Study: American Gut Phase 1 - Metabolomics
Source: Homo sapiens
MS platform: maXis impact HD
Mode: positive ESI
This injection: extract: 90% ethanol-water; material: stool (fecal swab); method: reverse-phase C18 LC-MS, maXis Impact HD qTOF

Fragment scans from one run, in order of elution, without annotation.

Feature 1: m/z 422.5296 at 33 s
m/z:
111.0509 114.0371 125.9909 138.0885 149.0112 167.0297 182.9674 199.9726 209.9947 219.0184 244.9254 249.0366 263.1371 263.8972 294.9758 303.1854 304.0122 309.9649 328.9996 340.1553 342.0634 351.9592 353.1827 358.1685 377.0235 395.1161 405.9598 420.2016
Rel. Int.:
368 485 353 397 559 603 323 338 294 368 412 427 471 397 294 706 456 471 368 294 471 500 294 353 1000 382 412 412

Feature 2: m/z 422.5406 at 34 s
m/z:
120.9928 126.0527 131.0004 149.0140 164.1106 167.0226 169.0178 170.9692 212.9152 216.0375 225.9378 277.0651 278.0820 286.9785 311.0002 311.1378 311.9971 320.1105 320.9691 348.8119 349.0181 357.1855 359.1341 364.9192 374.1483 377.0116 397.0338 420.2120
Rel. Int.:
328 344 766 1000 453 656 516 328 344 547 391 594 312 297 344 297 375 312 391 359 812 406 438 391 500 922 906 344

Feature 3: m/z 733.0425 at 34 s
m/z:
115.0815 131.0002 148.9910 149.0145 167.0260 210.9168 259.0412 287.9456 295.9896 308.9353 331.9571 338.9461 377.0181 391.9886 397.0352 455.9966 476.8909 487.4643 544.8241 563.0408 567.4725 602.0281 620.8638 621.9733 622.0243 623.0296 644.0110 698.0072
Rel. Int.:
172 307 116 516 344 140 181 191 126 126 228 135 288 209 140 205 149 121 177 149 116 298 126 126 995 149 1000 251

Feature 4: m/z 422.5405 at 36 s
m/z:
100.9846 135.0616 142.9399 167.0238 171.0230 173.0698 198.0467 203.0021 204.9753 229.0158 229.9191 243.9315 274.0168 289.1353 311.0106 311.9520 329.9246 349.0012 349.0811 352.9356 353.1703 353.9415 373.9603 377.0193 386.0269 391.9725 393.9651 420.2061
Rel. Int.:
322 491 441 407 407 712 390 339 525 356 644 508 390 339 508 339 339 407 424 356 407 322 491 1000 525 576 491 593

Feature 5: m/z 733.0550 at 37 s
m/z:
119.0027 126.0531 131.0018 149.0128 167.0202 232.9762 281.0789 297.9897 376.4553 377.0284 378.4268 380.0370 386.0195 417.9907 423.0179 428.3285 482.4950 556.8607 558.0034 578.0454 602.0528 614.4561 621.9208 622.0327 623.0360 641.9889 644.0090 660.1343
Rel. Int.:
98 109 186 302 218 133 91 95 154 228 109 126 288 144 95 144 95 126 144 140 203 102 175 1000 263 98 597 109

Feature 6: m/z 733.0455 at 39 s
m/z:
131.0017 149.0114 167.0192 212.9198 229.9326 326.1004 370.1413 376.9082 377.0224 385.4083 397.0353 422.0310 470.0514 477.9825 479.8843 526.5038 541.9012 559.9683 602.0200 614.4832 622.0270 623.0338 641.4855 644.0165 660.1448 680.4638 698.0152 699.0008
Rel. Int.:
221 373 78 140 98 70 98 70 269 109 106 81 92 123 76 78 95 81 230 98 1000 129 126 286 123 73 95 126

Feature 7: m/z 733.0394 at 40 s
m/z:
131.0006 149.0122 186.9617 195.0156 204.9752 205.0765 245.9401 271.9735 308.9409 331.9518 336.3546 371.9586 376.7306 376.9647 377.0251 378.0300 381.1373 386.0150 476.4497 520.9569 540.0001 591.8607 601.9907 605.9012 622.0245 623.0326 644.0054 649.4421
Rel. Int.:
278 182 144 89 93 110 117 100 100 107 103 89 86 103 254 93 96 120 86 134 213 113 103 96 1000 326 354 127

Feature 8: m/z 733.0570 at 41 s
m/z:
113.1061 115.0384 149.0054 167.0192 185.0409 248.9745 266.9310 272.9351 289.9482 315.0272 318.0086 320.9390 362.0979 377.0239 398.0218 398.9312 423.0491 477.0660 478.5847 494.0533 518.0173 577.3024 622.0292 623.0070 623.0390 640.9980 644.0106 648.2454
Rel. Int.:
152 156 152 230 109 117 109 156 109 135 126 143 122 235 174 161 122 196 117 156 117 143 852 109 196 156 1000 109

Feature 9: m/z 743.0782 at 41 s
m/z:
122.0573 170.9960 204.9728 225.9318 254.0392 259.9237 269.9318 282.0270 351.9496 368.0421 371.3228 390.0127 413.9926 465.7888 486.9591 514.9097 574.9711 604.8754 622.0381 623.0427 632.0064 633.9268 644.0231 644.1882 645.0139 651.1696 696.0025 723.9921
Rel. Int.:
123 88 73 69 57 151 66 98 76 63 82 82 123 63 148 60 63 76 227 151 123 73 1000 123 123 60 91 66

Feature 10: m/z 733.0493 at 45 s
m/z:
131.0018 149.0108 167.0192 168.9503 227.9557 287.0567 373.9588 376.4405 377.0164 386.0208 390.9413 397.0156 448.0610 456.9959 519.9971 557.7339 559.9627 601.9903 622.0361 623.0154 628.9659 634.6304 637.8797 638.3250 641.5016 641.5502 644.0117 688.0015
Rel. Int.:
279 611 107 111 107 98 111 188 1000 353 111 152 94 131 111 102 98 115 774 266 119 123 102 119 143 176 459 156

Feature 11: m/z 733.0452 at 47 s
m/z:
99.8797 131.0031 149.0116 162.0768 167.0200 247.9289 265.9453 266.9310 270.9791 302.9989 328.9931 377.0179 386.0219 454.9315 455.8737 476.9812 501.9848 540.9951 602.0137 622.0274 623.0294 641.0298 641.5009 644.0050 645.0136 664.0818 679.9766 705.8434
Rel. Int.:
109 386 307 139 109 130 139 105 118 105 118 382 273 113 105 130 118 202 219 1000 244 130 214 845 126 151 105 168

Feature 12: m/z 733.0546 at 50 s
m/z:
131.0023 149.0103 167.0217 205.9921 264.8307 271.9330 313.0063 351.9615 355.9600 364.0276 377.0212 377.0849 379.2045 380.2122 384.3390 385.4736 386.0287 405.9402 423.0480 451.4647 544.8717 558.0120 602.0362 622.0295 623.0235 641.5152 644.0075 651.0028
Rel. Int.:
106 249 181 68 71 60 83 73 63 81 413 123 71 91 71 83 128 63 76 60 65 83 239 1000 194 118 531 116

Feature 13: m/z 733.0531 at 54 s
m/z:
131.0021 149.0114 151.0036 167.0233 181.0873 265.0856 266.1055 287.0578 339.0101 367.9975 377.0140 378.0187 386.0245 394.8752 421.3740 475.9683 510.9508 518.0142 563.0100 591.7655 602.0251 622.0322 623.0374 641.5151 643.9996 644.9899 658.0834 678.0056
Rel. Int.:
233 295 87 142 87 97 118 132 94 87 319 97 97 94 132 108 125 83 111 115 233 1000 222 101 420 94 90 80

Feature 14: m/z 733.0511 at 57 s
m/z:
131.0043 141.0712 149.0144 279.9346 285.9973 297.9936 311.9512 338.0098 349.9633 376.7451 377.0235 377.9781 378.0127 380.4675 387.8448 411.8651 420.8909 540.0153 542.0022 558.0106 602.0178 622.0278 622.2953 623.0341 624.0235 641.0029 644.0150 728.7407
Rel. Int.:
203 76 196 76 66 66 66 73 61 71 236 59 66 59 80 66 59 163 109 68 323 1000 99 396 61 104 340 64

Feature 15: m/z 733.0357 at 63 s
m/z:
115.0388 131.0009 149.0152 167.0251 210.9206 223.0534 250.9699 333.9572 337.0128 358.8757 373.1158 377.0176 386.0231 386.1403 459.5061 499.2133 520.0113 540.0046 586.5071 591.4329 602.0299 620.9823 621.9149 622.0251 623.0280 644.0141 645.0091 650.0204
Rel. Int.:
166 246 288 102 78 98 71 83 78 81 73 405 102 90 132 73 78 139 117 76 224 120 90 1000 246 478 110 141

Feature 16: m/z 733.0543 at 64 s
m/z:
98.9750 100.9893 131.0003 149.0129 167.0221 275.0371 309.9595 318.1436 332.9366 353.9466 371.9680 377.0172 378.0244 380.3827 386.0220 447.7974 582.0186 602.0280 609.8986 622.0235 623.0318 641.0106 644.0098 644.9940 645.0298 661.5223 687.3367 697.9830
Rel. Int.:
60 55 194 182 157 62 58 67 76 65 60 578 120 83 60 58 99 260 69 1000 267 97 599 60 60 71 60 58

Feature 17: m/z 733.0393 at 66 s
m/z:
131.0025 134.9965 149.0191 152.0740 167.0137 185.9583 205.0138 212.9028 336.9400 377.0188 397.0283 397.4669 412.3979 455.9926 487.3098 538.0070 541.0014 557.9965 582.0239 598.8676 602.0175 603.0344 622.0313 623.0300 625.9171 633.9446 644.0085 655.1505
Rel. Int.:
81 86 97 73 126 81 67 102 65 693 159 73 86 86 86 65 118 70 70 83 234 70 1000 280 65 67 511 78

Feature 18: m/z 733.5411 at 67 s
m/z:
100.9892 115.0381 131.0016 149.0119 150.0161 167.0274 217.9508 223.0520 247.9323 259.0576 268.0132 337.0063 376.7616 377.0149 382.8094 386.0295 495.9357 519.9958 570.9880 571.6976 602.0233 621.9717 622.0252 622.8680 623.0347 624.0267 644.0127 697.9842
Rel. Int.:
93 96 273 157 73 96 108 73 78 73 76 78 93 206 93 148 90 99 102 105 241 90 1000 76 140 81 331 128

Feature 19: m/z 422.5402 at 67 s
m/z:
99.9847 109.1006 125.9933 133.9734 149.0112 167.0245 194.9264 204.9791 225.9295 228.9099 234.0729 240.9031 246.8728 267.9963 268.7388 315.9044 316.9459 325.1569 357.8530 357.9967 376.4363 377.0147 378.0642 385.8471 397.9994 406.1791 415.9711 419.8166
Rel. Int.:
204 344 237 365 645 505 333 237 323 258 290 215 344 258 312 269 301 280 258 215 247 1000 462 215 258 215 409 226

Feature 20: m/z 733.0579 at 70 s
m/z:
115.0362 131.0012 149.0150 150.0201 155.9092 167.0210 321.1454 343.9815 376.7475 377.0176 386.0269 416.9789 423.0311 483.2073 540.0175 550.0344 582.0295 584.0223 602.0272 617.9840 622.0330 623.0484 635.4794 640.9892 641.0268 641.5209 644.0086 645.0164
Rel. Int.:
89 191 101 63 69 83 91 63 166 481 166 67 89 63 126 81 79 101 126 63 1000 128 65 81 160 112 623 93

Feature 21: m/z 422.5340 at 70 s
m/z:
84.0352 100.9892 130.9810 131.0013 133.9701 149.0112 167.0212 182.0285 191.9564 212.9783 220.8717 252.9940 254.0122 255.0702 268.9180 269.9418 274.9368 285.0389 287.9431 319.8951 351.9609 365.1626 373.9803 376.4661 376.7175 377.0064 393.9753 403.0053
Rel. Int.:
343 314 286 1000 295 647 333 209 190 428 248 371 209 333 181 524 219 276 181 200 533 257 229 324 352 390 324 248

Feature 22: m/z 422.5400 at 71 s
m/z:
100.9891 131.0019 149.0157 164.9578 167.0193 168.9814 185.9525 187.1481 223.0282 227.2023 227.9329 228.9632 229.0683 234.8619 241.9446 244.9688 270.9200 289.9451 290.9636 297.9966 318.9975 320.9301 348.0107 357.2039 375.2145 377.0193 386.0198 393.9701
Rel. Int.:
416 312 493 286 883 273 286 299 325 325 299 351 364 299 221 364 506 545 325 390 390 247 390 351 247 1000 247 260

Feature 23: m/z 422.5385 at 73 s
m/z:
112.9892 119.0074 131.0026 149.0075 167.0180 180.9983 182.0559 210.8964 212.0893 220.9147 242.9748 250.9604 250.9850 285.9963 292.9891 297.8601 331.9218 333.9663 341.8401 349.9719 350.0280 368.9974 370.8912 376.7522 377.0242 385.4459 413.9734 416.9561
Rel. Int.:
219 154 463 724 350 179 309 244 203 268 163 163 187 187 195 244 171 138 203 211 171 138 154 154 1000 285 390 276

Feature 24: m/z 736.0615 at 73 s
m/z:
112.9881 115.0326 131.0011 149.0126 169.0188 201.0826 229.0516 325.0088 376.7194 377.0146 378.0271 386.0201 389.1103 425.0964 459.9778 475.8818 508.7040 531.9240 568.8689 582.0088 602.0245 622.0251 644.0106 644.8311 645.0100 658.2654 680.3805 718.1174
Rel. Int.:
78 110 148 238 90 78 76 148 102 302 93 84 81 87 78 84 105 96 108 105 166 991 1000 102 154 90 90 78

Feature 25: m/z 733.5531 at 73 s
m/z:
115.0354 131.0024 149.0113 167.0230 231.1353 253.0493 297.9970 357.9588 377.0208 380.8033 386.0257 387.0004 393.9628 407.1560 423.0352 499.9141 562.0189 602.0175 606.9586 622.0287 623.0370 641.0090 641.5068 643.0023 644.0112 645.0042 697.9765 698.7727
Rel. Int.:
60 266 121 135 65 58 77 65 439 69 196 73 105 56 62 79 103 115 56 1000 157 71 87 67 691 119 87 67

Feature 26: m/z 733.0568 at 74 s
m/z:
120.9975 131.0004 149.0145 167.0256 185.0363 229.9233 243.9390 366.9875 367.0208 374.9319 376.9784 377.0169 386.0224 397.0335 423.0393 477.9521 478.0135 513.1423 540.0169 602.0093 603.0388 622.0308 623.0322 625.5941 639.5090 644.0151 665.9033 680.3043
Rel. Int.:
64 83 113 152 56 51 51 66 71 64 64 379 69 79 107 58 126 71 113 88 79 1000 62 51 54 439 64 92

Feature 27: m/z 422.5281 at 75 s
m/z:
119.0009 131.0084 149.0126 167.0203 175.1371 189.8746 192.0854 227.9403 245.9381 246.9183 264.8153 269.9403 271.0175 274.9359 317.7044 328.3971 339.2140 349.9706 352.1942 353.1324 353.1657 376.7522 377.0115 378.9052 380.2005 381.8805 404.1060 415.9593
Rel. Int.:
219 676 1000 267 295 276 200 248 286 476 209 219 229 200 248 238 286 295 190 229 200 352 971 257 190 267 343 200

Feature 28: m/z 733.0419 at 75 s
m/z:
130.9994 149.0138 155.9055 164.9540 167.0229 190.9705 216.9505 275.9502 329.9648 377.0167 386.0172 386.2383 475.9464 477.9926 503.8501 558.0208 575.8734 602.0219 604.0165 608.0687 621.8689 622.0298 623.0266 644.0059 645.0149 648.2289 659.9882 697.9892
Rel. Int.:
519 481 133 112 311 112 100 137 95 747 129 91 120 162 100 162 104 427 137 120 108 1000 282 822 125 112 112 108

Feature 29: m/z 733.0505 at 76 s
m/z:
149.0142 169.0155 223.0506 247.9012 249.9267 347.9689 349.9736 369.6660 376.4474 376.9100 376.9601 377.0155 386.0365 393.9751 397.0382 479.9760 562.0117 582.0122 590.8942 602.0112 603.0463 622.0306 623.0260 627.2299 638.9085 640.9538 644.0071 645.0162
Rel. Int.:
278 68 119 61 107 63 70 93 79 68 110 486 75 112 110 65 107 96 100 70 63 1000 171 75 79 63 479 115

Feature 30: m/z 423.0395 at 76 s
m/z:
82.9816 130.9996 134.9958 149.0129 184.9595 185.0344 187.0301 194.9211 204.9466 214.9150 221.0307 243.9407 247.9977 254.9285 256.1443 274.8708 283.9602 296.9236 299.8953 309.9538 320.9553 329.9989 332.0489 336.8097 365.0870 377.0199 385.4726 393.9663
Rel. Int.:
187 693 180 253 187 153 153 213 120 187 120 140 153 120 167 147 127 220 133 133 140 167 167 133 153 1000 247 153

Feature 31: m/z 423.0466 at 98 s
m/z:
119.0020 130.9995 149.0102 169.0190 172.9582 181.9567 192.8768 206.9887 228.9102 246.0400 247.0975 262.9354 265.9003 269.9290 274.9331 278.8727 281.9529 290.1127 290.9226 305.1296 322.9366 345.4288 369.2018 371.8495 377.0169 386.0181 391.9830 403.4113
Rel. Int.:
206 525 518 177 241 199 234 163 199 163 213 163 199 192 340 213 170 199 199 177 163 248 170 177 1000 213 192 227

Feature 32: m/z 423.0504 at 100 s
m/z:
131.0020 132.9584 149.0115 167.0306 168.0083 168.9651 188.1179 229.9875 230.9871 243.9459 245.9364 252.9313 269.9313 310.9119 311.9490 313.9403 328.0022 331.9549 332.2036 334.1504 338.0600 349.9805 358.7457 375.9558 377.0160 388.0394 412.9804 421.1763
Rel. Int.:
948 260 938 375 281 188 312 250 219 229 260 219 208 312 188 333 417 240 219 250 292 292 271 281 1000 219 281 219

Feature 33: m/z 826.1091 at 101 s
m/z:
114.0648 118.0641 144.9768 146.0597 188.0762 205.0993 209.0731 210.0833 246.9224 270.9257 373.9662 395.1873 417.4706 431.3779 434.8590 450.4820 453.4843 455.9752 475.9848 539.9975 541.0054 558.0215 581.7711 612.3768 622.0323 623.0285 681.9319 684.9829
Rel. Int.:
89 80 71 80 74 403 117 98 74 86 68 77 83 83 98 92 89 108 102 138 83 105 74 86 1000 446 71 71

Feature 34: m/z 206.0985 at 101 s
m/z:
118.0656 130.0661 132.0799 144.0791 146.0607 147.0629 159.0901 170.0612 188.0710 189.0738
Rel. Int.:
141 44 29 76 349 52 103 72 1000 119

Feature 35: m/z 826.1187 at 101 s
m/z:
144.0819 188.0697 204.9743 205.0656 205.0961 206.1031 212.9134 243.9493 277.1688 292.9807 356.9373 373.9640 437.0488 437.8296 455.9875 457.9944 498.8936 540.0073 594.9999 612.9143 619.6343 621.9673 622.0328 623.0195 689.5053 732.7794 769.9208 802.9758
Rel. Int.:
92 187 40 43 143 43 44 51 54 46 71 69 40 48 48 44 74 92 49 46 48 126 1000 103 43 41 48 57

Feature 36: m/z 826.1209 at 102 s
m/z:
146.0606 188.0700 189.0777 204.0956 205.0960 232.9227 246.9195 277.9250 292.0045 329.9756 393.9692 411.7615 413.1458 439.0143 444.4795 451.8698 456.4294 486.8143 540.0038 622.0281 623.0341 627.8476 639.0157 644.0045 703.9817 755.7384 760.1547 806.9691
Rel. Int.:
144 166 49 49 150 62 57 72 39 37 82 55 47 37 41 37 55 53 138 1000 177 39 57 47 45 45 51 43

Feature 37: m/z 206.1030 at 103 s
m/z:
118.0651 132.0812 143.0726 144.0790 146.0609 147.0651 170.0600 188.0704 189.0737
Rel. Int.:
50 29 66 118 241 25 50 1000 147

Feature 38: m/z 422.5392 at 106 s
m/z:
98.9759 117.0968 125.9901 130.0674 131.0038 167.0220 227.9371 248.9144 249.0958 250.8083 252.9329 258.0184 269.9325 274.9340 327.9660 329.0826 351.9532 355.9507 356.0227 372.9674 375.2256 377.0122 379.0098 385.8609 388.9034 397.0339 398.9654 411.9809
Rel. Int.:
292 500 333 458 1000 514 319 417 389 375 319 472 306 361 486 444 528 292 458 306 361 764 806 292 347 847 333 417

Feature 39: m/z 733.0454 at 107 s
m/z:
131.0016 132.0020 149.0118 167.0201 170.9665 243.9485 289.9464 298.9982 358.0161 373.9621 377.0201 380.1280 386.0244 407.4574 413.9690 423.0287 424.0395 433.6870 480.5114 520.8201 598.4663 602.0195 603.0317 622.0317 623.0371 641.0053 644.0071 689.9668
Rel. Int.:
194 80 418 86 69 75 72 133 75 75 413 72 114 91 72 86 127 89 94 102 91 144 80 1000 477 127 596 94

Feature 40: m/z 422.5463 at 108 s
m/z:
100.9925 120.9776 131.0028 149.0120 167.0259 168.0198 206.0998 247.9297 251.0432 254.8800 269.0442 292.1409 294.8651 331.9521 332.9444 336.9546 338.9965 351.9604 371.9677 373.9593 377.0276 378.0184 382.2525 386.0108 387.0229 392.0294 398.0207 398.9349
Rel. Int.:
395 267 1000 442 663 233 256 221 209 209 314 395 349 291 326 360 314 267 372 314 674 477 488 372 302 291 314 279

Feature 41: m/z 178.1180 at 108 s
m/z:
91.0569 119.0473 141.0865 149.0124 151.0092 154.9429 155.0268 167.0212 168.0269
Rel. Int.:
284 1000 209 889 246 179 157 680 194

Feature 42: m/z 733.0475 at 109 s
m/z:
162.9622 167.0220 268.1062 274.9271 290.9231 329.9637 349.9224 352.8146 373.8501 377.0192 377.2500 386.0110 423.0437 457.0568 508.8475 539.9997 558.0103 582.0314 586.3986 602.0248 621.9521 622.0245 623.0350 623.9093 638.1690 642.9996 644.0184 685.9424
Rel. Int.:
62 111 62 79 77 58 56 69 62 467 62 122 75 71 56 86 86 58 69 163 99 1000 208 60 58 79 218 64

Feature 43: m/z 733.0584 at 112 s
m/z:
131.0002 149.0128 169.0162 285.9538 376.6979 377.0167 389.0343 393.9669 423.0417 424.6535 477.9836 520.3224 524.7119 540.0078 544.5785 551.5175 557.9973 558.0480 562.0256 579.0973 582.0164 602.0212 621.9530 622.0313 623.0242 640.9933 641.5079 644.0319
Rel. Int.:
222 249 88 121 85 238 74 170 79 112 71 82 68 162 79 93 101 118 77 71 79 310 90 1000 195 123 107 195

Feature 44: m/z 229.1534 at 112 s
m/z:
86.0963 100.0784 101.9411 116.0693 117.0806 128.9491 142.0984 145.9422 150.0893 159.1407 159.9858 163.9384 172.0079 178.0052 181.9504 184.9951 186.9615 199.0081 203.0195 204.9466 204.9689 229.1529
Rel. Int.:
880 97 79 1000 85 63 72 60 126 107 101 123 110 107 223 107 94 91 88 53 192 984

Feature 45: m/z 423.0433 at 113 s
m/z:
86.9779 112.9923 131.0023 148.1588 149.0112 156.8994 164.9841 167.0219 177.1622 187.9456 197.1294 209.0201 209.0751 236.9896 241.9434 289.9435 290.9221 310.9778 316.9543 326.0429 329.1246 353.1917 373.9755 377.0108 384.0372 386.0233 393.9655 413.9650
Rel. Int.:
290 290 427 194 468 226 218 581 210 194 242 202 202 234 194 274 194 194 250 266 282 226 323 1000 242 548 218 202

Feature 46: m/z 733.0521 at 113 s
m/z:
100.9905 131.0013 132.9981 149.0152 157.9324 167.0256 204.1014 249.0174 269.9275 325.9594 329.9617 344.0656 360.4450 373.0334 377.0130 386.0023 386.0294 393.8062 426.8879 473.4195 477.9858 570.0546 602.0250 622.0276 623.0369 624.0536 641.4998 644.0311
Rel. Int.:
75 337 61 66 56 232 63 56 56 75 56 66 80 82 293 61 75 63 61 63 136 66 220 1000 157 171 59 117

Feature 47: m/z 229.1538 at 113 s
m/z:
86.0968 87.1021 114.9740 116.0695 117.0755 123.9439 128.9532 146.9595 176.9692 185.1713 186.9562 196.1207 204.9661 206.9886 211.0038 220.0640 229.1570
Rel. Int.:
708 58 79 1000 82 61 67 76 82 58 176 134 195 61 79 88 608

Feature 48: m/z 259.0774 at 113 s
m/z:
100.9882 124.9471 131.0043 149.0098 166.9805 184.9929 223.0511 241.1575 244.1115 259.0793
Rel. Int.:
127 133 127 1000 215 335 646 120 152 342

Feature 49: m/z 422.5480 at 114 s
m/z:
98.9779 116.9882 131.0019 149.0118 150.0189 153.0023 167.0298 185.0422 204.9686 212.9089 213.9466 219.1360 245.9364 246.9414 247.9396 251.8823 311.0242 340.1635 349.9832 350.0159 351.9518 373.9539 376.7202 377.0161 385.4525 386.0287 386.9736 405.2074
Rel. Int.:
277 234 266 330 255 255 575 234 330 202 213 213 277 319 340 298 277 319 266 415 266 202 266 1000 298 436 245 234

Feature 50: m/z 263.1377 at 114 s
m/z:
113.0344 129.0997 133.0128 163.0240 191.0707 199.0907 206.9919 220.0993 243.1394 261.1304 263.1374
Rel. Int.:
70 70 100 111 85 78 89 104 74 1000 104

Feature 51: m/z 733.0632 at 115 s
m/z:
131.0019 149.0111 151.0169 167.0273 223.0432 267.9384 272.0551 296.1277 376.7190 377.0157 386.0224 397.0135 411.9457 423.0428 461.8920 482.0000 487.9081 516.0587 522.9901 539.9947 577.6381 602.0240 612.2557 622.0298 623.0278 641.0008 644.0094 645.0352
Rel. Int.:
452 257 76 264 155 76 89 102 119 601 211 99 89 175 102 79 76 79 99 106 99 261 79 1000 224 106 218 89
